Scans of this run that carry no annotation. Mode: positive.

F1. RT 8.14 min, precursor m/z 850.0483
175.9832 : 104
228.1387 : 126
232.9156 : 151
243.8775 : 124
248.2876 : 104
251.2862 : 106
257.2060 : 135
279.1136 : 106
348.9546 : 106
359.9534 : 100
361.9496 : 86
365.7569 : 115
413.3289 : 95
446.2464 : 117
453.9447 : 124
471.9557 : 97
493.2482 : 113
523.9647 : 106
545.9884 : 190
583.9274 : 86
655.9642 : 137
675.9447 : 109
676.0002 : 97
695.8520 : 97
789.9716 : 100
808.0057 : 999
809.0104 : 323
850.0477 : 456

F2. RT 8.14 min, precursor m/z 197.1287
91.0430 : 244
169.1348 : 336
197.1308 : 999

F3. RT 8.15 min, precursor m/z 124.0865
123.9628 : 69
124.0855 : 999

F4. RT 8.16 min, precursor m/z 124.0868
106.0725 : 57
124.0885 : 999

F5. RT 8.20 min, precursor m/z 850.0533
175.1107 : 115
237.9193 : 64
237.9673 : 64
247.9148 : 60
264.8509 : 58
299.2249 : 123
299.9268 : 70
336.9330 : 58
348.9791 : 57
375.1690 : 57
431.9467 : 64
460.3964 : 81
515.2932 : 54
523.9498 : 101
564.9716 : 93
595.5729 : 80
635.9396 : 74
675.9616 : 110
695.9646 : 54
697.9874 : 63
800.5387 : 58
807.8568 : 64
808.0026 : 999
809.0013 : 165
809.9997 : 61
812.9705 : 57
837.3481 : 104
846.4516 : 69

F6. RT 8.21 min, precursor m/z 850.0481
109.0999 : 109
173.9641 : 96
181.0712 : 96
210.9132 : 82
227.9189 : 124
227.9348 : 145
228.9126 : 105
236.9559 : 78
245.9311 : 289
248.9151 : 85
268.8904 : 82
277.1742 : 111
283.0335 : 84
307.9487 : 113
320.9132 : 87
323.8981 : 78
388.9799 : 98
416.1710 : 76
451.8721 : 116
523.9380 : 169
563.9594 : 80
667.0062 : 114
675.9956 : 225
807.8299 : 102
807.9913 : 999
808.9646 : 153
809.0053 : 87
850.0605 : 193

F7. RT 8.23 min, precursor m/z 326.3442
97.0927 : 350
153.0202 : 330
167.1502 : 190
253.0712 : 200
267.2707 : 585
279.9039 : 215
280.9163 : 150
285.2806 : 999
286.3014 : 220
303.2794 : 150
304.2788 : 160

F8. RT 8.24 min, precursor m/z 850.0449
170.1180 : 136
203.1255 : 130
218.9721 : 168
231.1987 : 153
234.9236 : 130
245.9366 : 295
281.8473 : 141
314.9056 : 112
317.9175 : 174
339.8552 : 195
339.9513 : 124
346.7122 : 106
346.7974 : 150
354.9505 : 106
361.9496 : 141
385.2364 : 162
442.0040 : 136
451.9565 : 139
543.9365 : 233
563.8972 : 130
563.9764 : 209
564.9612 : 100
675.9813 : 162
738.4966 : 100
807.9975 : 999
808.9656 : 192
809.0060 : 203
850.0491 : 619

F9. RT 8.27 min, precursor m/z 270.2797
211.1579 : 45
270.2800 : 999

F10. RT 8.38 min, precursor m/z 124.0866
124.0415 : 159
124.0866 : 999

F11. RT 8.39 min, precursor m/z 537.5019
95.0820 : 98
125.1395 : 213
165.1409 : 113
240.8714 : 50
241.1903 : 148
254.2288 : 187
269.9700 : 113
281.2968 : 239
282.2107 : 161
282.2729 : 999
283.2690 : 148
296.2952 : 82
299.3138 : 365
300.3020 : 195
304.7790 : 52
308.1905 : 135
323.9041 : 43
396.9143 : 78
447.2521 : 106
462.3794 : 106
476.3024 : 72
519.5219 : 132
534.7137 : 48
534.9013 : 52
535.9923 : 87

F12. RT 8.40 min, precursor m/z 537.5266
109.1019 : 73
212.1622 : 77
266.0507 : 109
281.2879 : 152
282.1462 : 94
282.2377 : 126
282.2800 : 999
283.2315 : 143
283.2791 : 213
296.1427 : 92
299.2767 : 114
299.3090 : 176
351.1477 : 112
392.2402 : 112
483.4687 : 60
534.3524 : 106
535.2823 : 58

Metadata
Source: Staphylococcus epidermidis
Acquired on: maXis
Study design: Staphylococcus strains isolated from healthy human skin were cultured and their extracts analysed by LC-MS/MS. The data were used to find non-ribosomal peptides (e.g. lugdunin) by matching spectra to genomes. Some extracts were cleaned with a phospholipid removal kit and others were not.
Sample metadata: extract: methanol; medium: Tryptic Soy Broth; setting: healthy human skin isolate; material: bacterial culture supernatant extract
Project: Staphylococcus healthy skin isolates
Accession: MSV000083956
